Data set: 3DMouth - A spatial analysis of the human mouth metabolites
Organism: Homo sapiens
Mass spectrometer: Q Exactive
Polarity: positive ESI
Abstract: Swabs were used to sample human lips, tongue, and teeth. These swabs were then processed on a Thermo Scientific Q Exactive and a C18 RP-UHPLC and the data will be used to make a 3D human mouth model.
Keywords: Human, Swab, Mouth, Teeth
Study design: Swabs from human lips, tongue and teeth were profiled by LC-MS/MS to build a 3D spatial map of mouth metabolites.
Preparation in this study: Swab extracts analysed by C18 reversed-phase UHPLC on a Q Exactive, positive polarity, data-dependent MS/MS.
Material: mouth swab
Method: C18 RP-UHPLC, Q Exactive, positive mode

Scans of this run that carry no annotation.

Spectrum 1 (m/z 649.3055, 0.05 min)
649.3044 = 0.20; 217.1073 = 0.29; 173.0809 = 0.20; 156.0761 = 0.08; 155.0701 = 1.00; 129.0561 = 0.08; 127.0766 = 0.04; 111.0456 = 0.15
83.0504 = 0.04

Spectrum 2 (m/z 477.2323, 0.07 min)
475.4574 = 0.04; 433.2113 = 0.04; 389.1850 = 0.04; 310.6817 = 0.03; 261.1352 = 0.05; 217.1066 = 0.22; 201.1142 = 0.10; 173.0832 = 0.35
156.0752 = 0.04; 155.0702 = 1.00; 129.0557 = 0.06; 111.0455 = 0.14; 101.0605 = 0.05; 83.0503 = 0.04

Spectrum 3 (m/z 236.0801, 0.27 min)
236.0801 = 0.23; 231.9323 = 0.22; 219.9365 = 0.10; 214.9268 = 0.08; 213.9413 = 0.17; 213.9225 = 1.00; 203.9383 = 0.17; 201.9224 = 0.23
190.9659 = 0.06; 188.9271 = 0.05; 185.9303 = 0.03; 183.9119 = 0.20; 173.0832 = 0.06; 172.9547 = 0.11; 169.9330 = 0.16; 163.0300 = 0.08
155.0723 = 0.12; 111.0457 = 0.06

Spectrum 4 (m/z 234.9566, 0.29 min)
217.1107 = 0.05; 213.9439 = 0.09; 211.9403 = 0.57; 210.9511 = 0.06; 207.1365 = 0.09; 196.8801 = 0.04; 193.9299 = 0.47; 190.9626 = 0.38
188.9245 = 0.25; 173.0808 = 0.09; 172.9521 = 1.00; 170.9161 = 0.08; 154.9415 = 0.20; 148.0619 = 0.05; 136.9319 = 0.04; 136.0498 = 0.08
130.0512 = 0.05; 111.0456 = 0.05

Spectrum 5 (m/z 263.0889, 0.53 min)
263.0884 = 0.53; 210.9507 = 0.07; 133.1070 = 0.04; 132.1019 = 1.00; 114.0924 = 0.04; 112.8972 = 0.11; 111.0458 = 0.04; 100.0768 = 0.03
85.0296 = 0.04; 84.0454 = 0.04

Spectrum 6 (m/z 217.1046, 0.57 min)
217.1084 = 1.00; 200.0464 = 0.01; 199.0974 = 0.01; 194.9463 = 0.01; 190.9635 = 0.02; 174.0869 = 0.01; 173.0835 = 0.06; 172.9550 = 0.04
156.0741 = 0.01; 155.0726 = 0.07; 154.9440 = 0.01; 129.0565 = 0.02; 114.0929 = 0.01; 111.0457 = 0.04; 101.0612 = 0.01; 89.0612 = 0.01
85.0298 = 0.01; 83.0506 = 0.01

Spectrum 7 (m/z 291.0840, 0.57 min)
291.0847 = 0.88; 286.9043 = 0.08; 285.8930 = 0.19; 276.0333 = 0.12; 268.8904 = 1.00; 267.8877 = 0.23; 252.1380 = 0.09; 250.8843 = 0.16
244.1295 = 0.26; 155.0837 = 0.25; 147.0781 = 0.11; 129.1038 = 0.15; 127.0883 = 0.17; 84.9610 = 0.10; 84.9120 = 0.16; 84.0820 = 0.05
84.0455 = 0.05; 80.0508 = 0.10

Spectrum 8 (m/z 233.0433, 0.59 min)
233.0466 = 1.00; 217.1101 = 0.04; 211.9404 = 0.33; 210.9516 = 0.23; 209.9487 = 0.03; 193.9298 = 0.25; 190.9657 = 0.09; 188.9246 = 0.13
173.0811 = 0.17; 172.9546 = 0.19; 171.0674 = 0.05; 170.9161 = 0.04; 154.9421 = 0.06; 128.0723 = 0.06; 113.9649 = 0.03; 111.0455 = 0.04
86.0323 = 0.07; 85.0289 = 0.63

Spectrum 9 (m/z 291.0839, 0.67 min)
291.0847 = 1.00; 286.9030 = 0.02; 285.8933 = 0.10; 276.0290 = 0.31; 268.8908 = 0.55; 268.8650 = 0.03; 267.8881 = 0.12; 266.0486 = 0.16
265.0614 = 0.14; 250.8835 = 0.08; 248.0385 = 0.07; 240.0695 = 0.06; 222.0581 = 0.15; 222.0349 = 0.03; 188.9266 = 0.03; 84.9601 = 0.18
84.9117 = 0.18; 80.0505 = 0.03

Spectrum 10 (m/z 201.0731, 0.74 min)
201.0732 = 1.00; 196.9354 = 0.07; 185.0736 = 0.07; 185.0148 = 0.11; 179.9905 = 0.07; 178.9722 = 0.05; 172.9544 = 0.04; 159.0352 = 0.07
155.0722 = 0.04; 146.9630 = 0.04; 129.1039 = 0.05; 129.0561 = 0.04; 120.0810 = 0.07; 111.0455 = 0.05; 102.0927 = 0.05; 101.0611 = 0.04
84.9610 = 0.04; 84.0821 = 0.04

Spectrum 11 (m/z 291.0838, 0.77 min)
291.0847 = 1.00; 286.9057 = 0.03; 285.8990 = 0.09; 276.0290 = 0.39; 268.8907 = 0.61; 267.8873 = 0.12; 266.0443 = 0.14; 265.0650 = 0.20
250.8842 = 0.12; 248.0378 = 0.09; 240.0693 = 0.09; 222.0551 = 0.18; 188.9270 = 0.03; 121.0306 = 0.02; 102.9715 = 0.04; 84.9603 = 0.23
84.9117 = 0.17; 80.0508 = 0.08

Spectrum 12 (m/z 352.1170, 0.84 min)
352.1162 = 1.00; 210.1422 = 0.05; 209.1062 = 0.11; 207.0047 = 0.09; 203.0249 = 0.07; 192.0788 = 0.32; 162.8759 = 0.06; 146.1191 = 0.23
86.0977 = 0.19; 86.0873 = 0.05

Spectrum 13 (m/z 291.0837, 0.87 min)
291.0841 = 1.00; 285.8967 = 0.03; 276.0288 = 0.10; 276.0046 = 0.02; 274.0890 = 0.02; 269.8921 = 0.02; 268.8904 = 0.45; 267.8874 = 0.10
266.0471 = 0.05; 265.0642 = 0.06; 250.8848 = 0.07; 240.0677 = 0.02; 222.0574 = 0.03; 159.1226 = 0.02; 121.0298 = 0.02; 84.9609 = 0.08
84.9117 = 0.10; 80.0509 = 0.02

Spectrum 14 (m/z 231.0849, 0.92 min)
231.0886 = 1.00; 221.0371 = 0.03; 214.0620 = 0.08; 208.9587 = 0.10; 208.8891 = 0.01; 203.0227 = 0.06; 191.9362 = 0.01; 188.9262 = 0.01
185.0135 = 0.01; 178.9507 = 0.01; 174.1293 = 0.01; 173.0824 = 0.01; 173.0012 = 0.01; 171.0678 = 0.03; 165.0519 = 0.01; 159.0346 = 0.01
85.0298 = 0.07; 84.9610 = 0.03

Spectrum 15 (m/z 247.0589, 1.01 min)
247.0590 = 1.00; 237.9100 = 0.03; 232.0747 = 0.16; 229.1042 = 0.02; 224.9658 = 0.11; 224.9285 = 0.18; 223.9710 = 0.02; 196.9350 = 0.13
124.0886 = 0.24; 118.0876 = 0.03; 111.0454 = 0.04; 102.9723 = 0.03; 98.9853 = 0.03; 84.9611 = 0.10; 84.0819 = 0.03

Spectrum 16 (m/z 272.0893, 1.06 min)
257.0672 = 0.07; 244.8871 = 0.05; 214.0588 = 0.06; 188.0809 = 0.08; 182.0361 = 0.06; 160.9575 = 0.04; 157.1794 = 0.20; 156.1768 = 1.00
125.1088 = 0.19; 124.0965 = 0.04; 123.0918 = 0.63; 97.0294 = 0.04; 85.0298 = 0.04; 84.9607 = 0.14; 82.9659 = 0.05

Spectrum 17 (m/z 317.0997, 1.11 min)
295.8831 = 0.22; 294.8710 = 0.16; 275.1136 = 0.14; 267.8857 = 0.25; 231.0862 = 0.48; 217.1277 = 0.22; 216.1232 = 1.00; 187.0586 = 0.20
176.0937 = 0.22; 173.0834 = 0.14; 172.9542 = 0.56; 154.9429 = 0.12; 150.8241 = 0.12; 123.0928 = 0.20; 109.0442 = 0.14; 102.0925 = 0.13
100.9139 = 0.11

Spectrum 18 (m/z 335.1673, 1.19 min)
335.1673 = 1.00; 279.9590 = 0.02; 259.3073 = 0.01; 146.0836 = 0.02; 84.9612 = 0.01

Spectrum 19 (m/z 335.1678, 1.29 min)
335.1674 = 1.00; 292.8904 = 0.02; 247.0497 = 0.01; 167.0223 = 0.01; 134.8348 = 0.01

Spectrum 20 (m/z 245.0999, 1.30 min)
245.0997 = 1.00; 229.0417 = 0.01; 228.0780 = 0.01; 221.0371 = 0.01; 218.9976 = 0.01; 214.0620 = 0.05; 203.0255 = 0.02; 187.0966 = 0.01
175.0047 = 0.04; 158.1173 = 0.03; 156.9957 = 0.01; 155.0724 = 0.02; 154.9801 = 0.01; 124.0885 = 0.02; 114.0916 = 0.10; 111.0452 = 0.01
85.0298 = 0.03; 83.0504 = 0.01

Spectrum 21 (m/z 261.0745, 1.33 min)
261.0744 = 1.00; 244.0754 = 0.21; 237.9121 = 0.14; 235.0429 = 0.15; 233.0644 = 0.15; 217.0321 = 0.29; 207.0464 = 0.06; 189.0357 = 0.06
173.9985 = 0.07; 173.0832 = 0.20; 163.0561 = 0.07; 156.0753 = 0.12; 155.0702 = 0.67; 114.0927 = 0.13; 111.0457 = 0.16; 100.0770 = 0.20
98.9852 = 0.07; 84.9609 = 0.07

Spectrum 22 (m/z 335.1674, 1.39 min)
335.1671 = 1.00; 114.1290 = 0.02

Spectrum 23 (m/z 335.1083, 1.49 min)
163.0281 = 1.00; 110.0726 = 0.88

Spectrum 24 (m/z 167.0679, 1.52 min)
167.0701 = 0.17; 149.0708 = 0.13; 144.9630 = 0.14; 143.9989 = 0.07; 141.0410 = 0.06; 139.9821 = 0.46; 139.0535 = 0.04; 126.0914 = 0.35
126.0315 = 0.04; 120.9825 = 0.12; 120.0824 = 0.04; 116.9664 = 0.58; 115.9716 = 0.04; 111.0454 = 0.04; 105.9632 = 0.06; 102.9706 = 0.26
84.9602 = 1.00; 80.9464 = 0.05

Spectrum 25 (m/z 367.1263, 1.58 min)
322.1255 = 0.17; 321.1216 = 1.00; 321.0877 = 0.06; 277.0957 = 0.29; 251.0803 = 0.12; 233.0734 = 0.17; 207.0541 = 0.14; 163.0299 = 0.06

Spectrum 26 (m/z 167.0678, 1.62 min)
167.0679 = 0.11; 149.0706 = 0.06; 144.9610 = 0.07; 139.9820 = 0.22; 127.0945 = 0.03; 127.0753 = 0.09; 126.0914 = 1.00; 123.0919 = 0.07
120.9809 = 0.09; 116.9663 = 0.28; 102.9706 = 0.13; 84.9602 = 0.46

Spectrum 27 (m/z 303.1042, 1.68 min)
290.9549 = 0.18; 263.9088 = 0.28; 259.0821 = 0.65; 257.2285 = 0.19; 253.8822 = 0.23; 245.1006 = 0.31; 226.8956 = 0.45; 214.0631 = 0.19
208.8867 = 0.26; 207.0198 = 0.19; 201.0741 = 0.52; 187.0598 = 0.70; 155.0719 = 0.29; 127.0377 = 0.18; 123.0934 = 1.00; 102.0924 = 0.22
92.1214 = 0.18; 84.9611 = 0.18

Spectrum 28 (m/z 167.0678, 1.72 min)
167.0676 = 0.12; 150.0551 = 0.06; 149.0706 = 0.10; 146.0593 = 0.07; 144.9610 = 0.08; 144.0366 = 0.05; 143.9971 = 0.04; 141.0402 = 0.04
139.9820 = 0.24; 127.0754 = 0.08; 126.0914 = 1.00; 124.0755 = 0.07; 123.0916 = 0.10; 122.0601 = 0.07; 120.9810 = 0.11; 116.9663 = 0.32
102.9706 = 0.18; 84.9602 = 0.60

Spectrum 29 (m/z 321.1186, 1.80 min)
307.1194 = 0.07; 273.7936 = 0.07; 261.1364 = 0.09; 217.1104 = 1.00; 174.9211 = 0.08; 173.0807 = 0.61; 155.0721 = 0.50; 124.0180 = 0.06
111.0451 = 0.14; 104.1118 = 0.06; 103.0402 = 0.10; 89.0610 = 0.15; 86.0979 = 0.06; 84.9607 = 0.08

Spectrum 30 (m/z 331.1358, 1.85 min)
331.1358 = 1.00; 303.0510 = 0.01; 302.0493 = 0.01; 291.0801 = 0.04; 291.0445 = 0.01; 289.0400 = 0.02; 288.1432 = 0.01; 273.0642 = 0.09
261.1324 = 0.01; 231.1216 = 0.01; 179.0017 = 0.01; 163.0299 = 0.02; 149.0612 = 0.01; 123.0563 = 0.01; 101.0184 = 0.01; 86.0977 = 0.01

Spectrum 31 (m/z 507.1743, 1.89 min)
292.0781 = 0.05; 291.0746 = 0.38; 274.0668 = 0.13; 273.0641 = 1.00; 181.0381 = 0.06; 163.0276 = 0.20

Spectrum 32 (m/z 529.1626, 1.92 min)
529.1557 = 0.13; 313.0564 = 0.20; 297.0606 = 0.05; 297.0338 = 0.04; 296.0577 = 0.13; 295.0547 = 1.00; 295.0074 = 0.03; 185.0123 = 0.05

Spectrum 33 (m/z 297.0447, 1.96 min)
297.0468 = 0.07; 255.0569 = 0.06; 254.0566 = 0.21; 253.0547 = 1.00; 253.0301 = 0.05; 253.0183 = 0.04; 252.0588 = 0.03; 227.0388 = 0.07
223.0445 = 0.03; 209.0286 = 0.12; 187.0085 = 0.04; 149.0709 = 0.03; 142.9818 = 0.03; 103.0393 = 0.03; 89.0602 = 0.04

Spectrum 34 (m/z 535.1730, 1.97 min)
535.1783 = 0.11; 302.1304 = 0.12; 301.1265 = 0.72; 280.0847 = 0.14; 279.0811 = 1.00; 214.0587 = 0.19; 173.0204 = 0.06; 155.0834 = 0.09
151.0340 = 0.17; 127.0881 = 0.08

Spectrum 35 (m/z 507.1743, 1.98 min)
292.0833 = 0.05; 291.0745 = 0.44; 274.0946 = 0.04; 274.0714 = 0.11; 273.0639 = 1.00; 181.0409 = 0.04; 163.0276 = 0.17

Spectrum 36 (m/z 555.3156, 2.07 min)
290.1551 = 0.20; 289.1518 = 1.00; 189.0661 = 0.07; 145.0735 = 0.16

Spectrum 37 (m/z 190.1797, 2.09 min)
190.1828 = 1.00; 175.0501 = 0.08; 174.0662 = 0.04; 168.9801 = 0.08; 167.9794 = 0.82; 166.9807 = 0.06; 163.0300 = 0.05; 154.9715 = 0.04
149.0729 = 0.08; 143.1624 = 0.06; 142.1589 = 0.58; 140.9844 = 0.04; 139.9821 = 0.53; 130.1243 = 0.10; 116.9663 = 0.31; 115.9715 = 0.04
105.9645 = 0.09; 103.0769 = 0.04

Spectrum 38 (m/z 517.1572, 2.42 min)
320.0726 = 0.05; 319.0694 = 0.35; 302.0623 = 0.15; 301.0589 = 1.00

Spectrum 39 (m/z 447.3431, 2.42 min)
337.9301 = 0.17; 319.0695 = 0.40; 310.1008 = 0.06; 302.0683 = 0.19; 301.0587 = 1.00; 301.0274 = 0.07; 267.8867 = 0.08; 229.0401 = 0.05
224.8771 = 0.05; 203.0247 = 0.06; 193.0988 = 0.08; 167.1192 = 0.06; 155.0709 = 0.12; 149.0721 = 0.08; 149.0245 = 0.05; 133.0871 = 0.08
103.0768 = 0.19; 89.0608 = 0.15

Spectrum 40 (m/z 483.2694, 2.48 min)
249.1592 = 0.13; 168.0848 = 0.10; 167.0812 = 1.00; 149.0707 = 0.13; 83.0860 = 0.21

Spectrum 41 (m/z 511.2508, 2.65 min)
511.2510 = 1.00

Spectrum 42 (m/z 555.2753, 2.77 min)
555.2770 = 1.00; 276.1984 = 0.01

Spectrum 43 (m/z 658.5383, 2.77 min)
480.4521 = 0.05; 380.0354 = 0.07; 379.0478 = 0.06; 351.0525 = 0.08; 266.0493 = 0.28; 259.2291 = 0.04; 236.0362 = 0.05; 224.0008 = 0.18
205.9870 = 1.00; 204.9763 = 0.07; 193.9895 = 0.07; 175.9765 = 0.47; 173.0946 = 0.28; 155.0827 = 0.07; 153.9577 = 0.17; 135.9467 = 0.19
127.0875 = 0.06; 126.0562 = 0.05

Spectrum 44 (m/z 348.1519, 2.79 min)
348.1528 = 1.00; 331.1262 = 0.03; 279.0819 = 0.01; 233.0723 = 0.06; 232.0690 = 0.45; 214.0583 = 0.03; 202.1071 = 0.01; 189.0831 = 0.02
188.0792 = 0.23; 176.0460 = 0.02; 175.0450 = 0.18; 157.0831 = 0.03; 147.0496 = 0.02; 123.1171 = 0.02; 89.0602 = 0.02

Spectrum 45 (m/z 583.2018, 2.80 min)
304.0978 = 0.17; 303.0945 = 1.00

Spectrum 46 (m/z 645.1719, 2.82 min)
384.0780 = 0.03; 383.0753 = 0.17; 366.0683 = 0.19; 365.0650 = 0.99; 209.0330 = 0.18; 192.0258 = 0.06; 191.0224 = 1.00; 181.0381 = 0.18
164.0309 = 0.03; 163.0275 = 0.68; 145.0169 = 0.07; 119.0016 = 0.06

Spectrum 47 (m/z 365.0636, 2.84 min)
365.0651 = 0.38; 209.0330 = 0.20; 192.0257 = 0.06; 191.0224 = 1.00; 181.0381 = 0.28; 164.0310 = 0.05; 163.0276 = 0.99; 145.0169 = 0.09
137.0119 = 0.07; 119.0016 = 0.16; 100.9913 = 0.06; 89.0601 = 0.04; 84.9601 = 0.09

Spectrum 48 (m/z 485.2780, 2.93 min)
191.0732 = 0.12; 165.0576 = 0.07; 147.1013 = 0.14; 147.0470 = 0.34; 145.0699 = 0.03; 135.0474 = 0.04; 121.0316 = 0.07; 117.0925 = 0.03
109.0331 = 0.03; 104.0803 = 0.05; 103.0757 = 1.00; 101.0612 = 0.03; 95.0163 = 0.25; 89.0610 = 0.07; 87.0447 = 0.04; 77.0059 = 0.04

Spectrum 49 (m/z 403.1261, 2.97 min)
403.1265 = 1.00; 386.2525 = 0.02; 385.2443 = 0.04; 249.0453 = 0.02; 177.1123 = 0.04; 155.0717 = 0.01; 149.0709 = 0.05; 147.1034 = 0.06
147.0912 = 0.01; 134.0908 = 0.02; 133.0859 = 0.13; 123.0933 = 0.03; 104.0802 = 0.02; 103.0756 = 0.17; 100.1133 = 0.01; 90.0640 = 0.01
89.0611 = 0.21; 87.0452 = 0.02

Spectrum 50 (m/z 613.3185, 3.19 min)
613.3187 = 1.00; 612.3707 = 0.01

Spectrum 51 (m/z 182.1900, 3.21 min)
182.1932 = 1.00; 177.9588 = 0.01; 176.9834 = 0.02; 165.0937 = 0.01; 161.1020 = 0.02; 159.9716 = 0.09; 156.1406 = 0.01; 155.9749 = 0.02
141.9606 = 0.06; 131.9761 = 0.22; 113.9654 = 0.36; 101.1172 = 0.01; 100.1137 = 0.15; 95.0871 = 0.01; 90.9493 = 0.02; 83.0870 = 0.08
81.0714 = 0.01

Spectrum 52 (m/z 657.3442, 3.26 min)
657.3450 = 1.00

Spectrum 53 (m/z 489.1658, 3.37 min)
489.1653 = 0.93; 362.1198 = 0.07; 361.1164 = 0.35; 317.0901 = 0.05; 291.0745 = 0.09; 274.0674 = 0.05; 273.0640 = 0.40; 255.0533 = 0.08
252.0832 = 0.10; 251.0798 = 1.00; 207.0537 = 0.05; 181.0381 = 0.06; 163.0275 = 0.25; 145.0167 = 0.04

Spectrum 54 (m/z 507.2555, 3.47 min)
507.2563 = 1.00; 507.1837 = 0.04

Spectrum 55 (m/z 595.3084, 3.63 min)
595.3083 = 1.00; 103.0757 = 0.01

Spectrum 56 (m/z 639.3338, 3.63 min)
639.3345 = 1.00; 103.0768 = 0.01

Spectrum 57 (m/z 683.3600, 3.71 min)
683.3608 = 1.00; 683.2480 = 0.03; 682.3625 = 0.01

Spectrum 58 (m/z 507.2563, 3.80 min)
507.2560 = 1.00; 103.0768 = 0.01

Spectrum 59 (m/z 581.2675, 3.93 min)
581.2686 = 0.23; 495.2763 = 0.16; 475.2061 = 0.13; 365.1700 = 0.09; 303.1332 = 0.15; 260.1104 = 0.14; 259.1073 = 0.80; 241.0966 = 0.09
231.1124 = 0.21; 217.1070 = 0.19; 213.1015 = 0.12; 193.0970 = 0.22; 175.0499 = 0.10; 173.0807 = 0.25; 156.0735 = 0.09; 155.0700 = 1.00
149.0708 = 0.12; 111.0442 = 0.24

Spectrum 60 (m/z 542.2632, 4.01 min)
497.2125 = 0.50; 433.2064 = 0.14; 281.1183 = 0.47; 261.1380 = 0.31; 220.0833 = 0.11; 219.0801 = 0.89; 217.1107 = 1.00; 173.0836 = 0.55
155.0726 = 0.85; 147.1037 = 0.11; 133.0878 = 0.13; 112.0887 = 0.40; 111.0934 = 0.15; 111.0458 = 0.21; 110.0730 = 0.15; 107.0720 = 0.25
103.0770 = 0.34; 89.0613 = 0.28

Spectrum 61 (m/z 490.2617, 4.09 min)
435.2115 = 0.08; 434.2093 = 0.28; 433.2054 = 0.48; 390.1827 = 0.06; 389.1791 = 0.19; 261.1329 = 0.07; 232.1177 = 0.06; 218.1101 = 0.04
217.1068 = 0.24; 174.0841 = 0.05; 173.0806 = 0.33; 168.0655 = 0.07; 156.0735 = 0.16; 155.0700 = 1.00; 129.0546 = 0.05; 111.0442 = 0.15
84.0449 = 0.42; 83.0496 = 0.04

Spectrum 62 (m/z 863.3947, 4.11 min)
863.3897 = 0.09; 457.2067 = 0.04; 390.1835 = 0.03; 389.1798 = 0.18; 345.1541 = 0.04; 261.1328 = 0.06; 217.1068 = 0.25; 199.0962 = 0.03
197.0806 = 0.06; 174.0842 = 0.04; 173.0807 = 0.36; 156.0757 = 0.08; 155.0701 = 1.00; 129.0546 = 0.06; 127.0770 = 0.04; 113.0612 = 0.04
111.0443 = 0.16; 83.0497 = 0.07

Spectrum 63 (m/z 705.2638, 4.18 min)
705.2649 = 1.00; 489.1632 = 0.08; 471.1528 = 0.04; 362.1194 = 0.06; 361.1164 = 0.37; 317.0898 = 0.05; 291.0746 = 0.15; 274.0675 = 0.06
273.0640 = 0.48; 255.0535 = 0.06; 252.0832 = 0.08; 251.0798 = 0.85; 181.0380 = 0.05; 163.0275 = 0.20; 155.0700 = 0.03; 103.0757 = 0.09
89.0602 = 0.04; 87.0444 = 0.03

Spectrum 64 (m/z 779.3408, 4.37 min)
779.3452 = 1.00; 436.1864 = 0.01; 435.1756 = 0.01; 261.1328 = 0.02; 220.0792 = 0.01; 219.0762 = 0.03; 217.1067 = 0.02; 173.0807 = 0.03
156.0756 = 0.01; 155.0700 = 0.05; 149.0725 = 0.01; 133.0859 = 0.01; 111.0443 = 0.01; 103.0770 = 0.01; 89.0602 = 0.03

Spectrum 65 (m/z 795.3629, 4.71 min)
649.3051 = 0.06; 605.2794 = 0.04; 434.2094 = 0.06; 433.2060 = 0.24; 390.1831 = 0.04; 389.1797 = 0.16; 345.1536 = 0.04; 261.1327 = 0.05
218.1100 = 0.05; 217.1067 = 0.48; 199.0961 = 0.04; 174.0839 = 0.05; 173.0806 = 0.61; 156.0734 = 0.08; 155.0700 = 1.00; 129.0545 = 0.06
111.0442 = 0.19; 83.0496 = 0.05

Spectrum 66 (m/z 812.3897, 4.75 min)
649.3069 = 0.10; 561.2540 = 0.05; 434.2088 = 0.09; 433.2063 = 0.36; 390.1835 = 0.05; 389.1800 = 0.21; 345.1534 = 0.06; 261.1329 = 0.07
218.1101 = 0.07; 217.1068 = 0.54; 174.0844 = 0.06; 173.0807 = 0.71; 156.0757 = 0.07; 155.0701 = 1.00; 129.0546 = 0.07; 111.0455 = 0.21
89.0603 = 0.05; 83.0496 = 0.06

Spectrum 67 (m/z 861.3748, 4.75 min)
861.3713 = 1.00; 601.2494 = 0.07; 581.2725 = 0.06; 473.2012 = 0.09; 433.2072 = 0.12; 365.1701 = 0.19; 261.1331 = 0.07; 259.1076 = 0.23
219.0761 = 0.28; 217.1068 = 0.27; 213.1019 = 0.11; 193.0999 = 0.20; 175.0865 = 0.10; 175.0506 = 0.06; 173.0808 = 0.28; 155.0701 = 0.72
149.0709 = 0.24; 111.0443 = 0.16

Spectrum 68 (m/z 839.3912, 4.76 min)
821.3835 = 0.05; 703.3151 = 0.05; 605.2787 = 0.09; 434.2095 = 0.04; 433.2062 = 0.16; 390.1844 = 0.05; 389.1801 = 0.23; 345.1605 = 0.05
261.1326 = 0.11; 218.1137 = 0.05; 217.1068 = 0.44; 174.0844 = 0.05; 173.0807 = 0.55; 156.0757 = 0.09; 155.0701 = 1.00; 129.0547 = 0.06
111.0456 = 0.15; 83.0505 = 0.06

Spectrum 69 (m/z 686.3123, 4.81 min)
670.2891 = 0.10; 669.2858 = 0.21; 477.2328 = 0.07; 435.1747 = 0.13; 433.2066 = 0.12; 390.1831 = 0.06; 389.1800 = 0.27; 325.1386 = 0.10
281.1126 = 0.12; 261.1328 = 0.23; 237.0864 = 0.08; 220.0795 = 0.10; 219.0761 = 0.70; 217.1068 = 0.48; 173.0807 = 0.43; 156.0735 = 0.09
155.0701 = 1.00; 111.0443 = 0.16

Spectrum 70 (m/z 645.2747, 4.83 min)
365.1704 = 0.43; 323.1132 = 0.17; 281.1177 = 0.23; 261.1337 = 0.15; 259.1075 = 0.35; 219.0761 = 0.83; 218.1132 = 0.11; 217.1068 = 0.73
213.1027 = 0.12; 193.0971 = 0.47; 173.0807 = 0.41; 155.0701 = 1.00; 149.0708 = 0.63; 133.0860 = 0.12; 111.0456 = 0.30; 107.0718 = 0.21
103.0767 = 0.15; 89.0611 = 0.29

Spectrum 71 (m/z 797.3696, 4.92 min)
797.3682 = 0.15; 475.2062 = 0.07; 433.2063 = 0.09; 365.1697 = 0.08; 303.1332 = 0.14; 260.1107 = 0.09; 259.1073 = 0.55; 241.0966 = 0.07
231.1124 = 0.16; 217.1067 = 0.24; 213.1019 = 0.07; 193.0969 = 0.14; 173.0806 = 0.28; 156.0732 = 0.08; 155.0701 = 1.00; 149.0709 = 0.09
111.0443 = 0.21; 83.0496 = 0.07

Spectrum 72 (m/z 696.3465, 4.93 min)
651.3121 = 0.04; 650.3090 = 0.20; 649.3056 = 0.46; 605.2794 = 0.06; 433.2064 = 0.04; 389.1800 = 0.04; 261.1328 = 0.03; 218.1101 = 0.05
217.1068 = 0.32; 199.0962 = 0.03; 174.0839 = 0.03; 173.0807 = 0.26; 156.0734 = 0.12; 155.0701 = 1.00; 129.0546 = 0.04; 127.0754 = 0.03
111.0442 = 0.14; 83.0497 = 0.05

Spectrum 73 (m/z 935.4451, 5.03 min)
935.4444 = 1.00; 155.0699 = 0.01

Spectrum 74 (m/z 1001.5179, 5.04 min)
433.2057 = 0.08; 389.1797 = 0.09; 261.1328 = 0.11; 217.1068 = 0.27; 199.0964 = 0.05; 181.0883 = 0.04; 174.0864 = 0.04; 173.0807 = 0.36
156.0756 = 0.09; 155.0701 = 1.00; 137.0596 = 0.07; 133.0859 = 0.08; 129.0546 = 0.04; 127.0755 = 0.04; 111.0455 = 0.15; 109.0662 = 0.04
89.0601 = 0.18; 83.0504 = 0.06
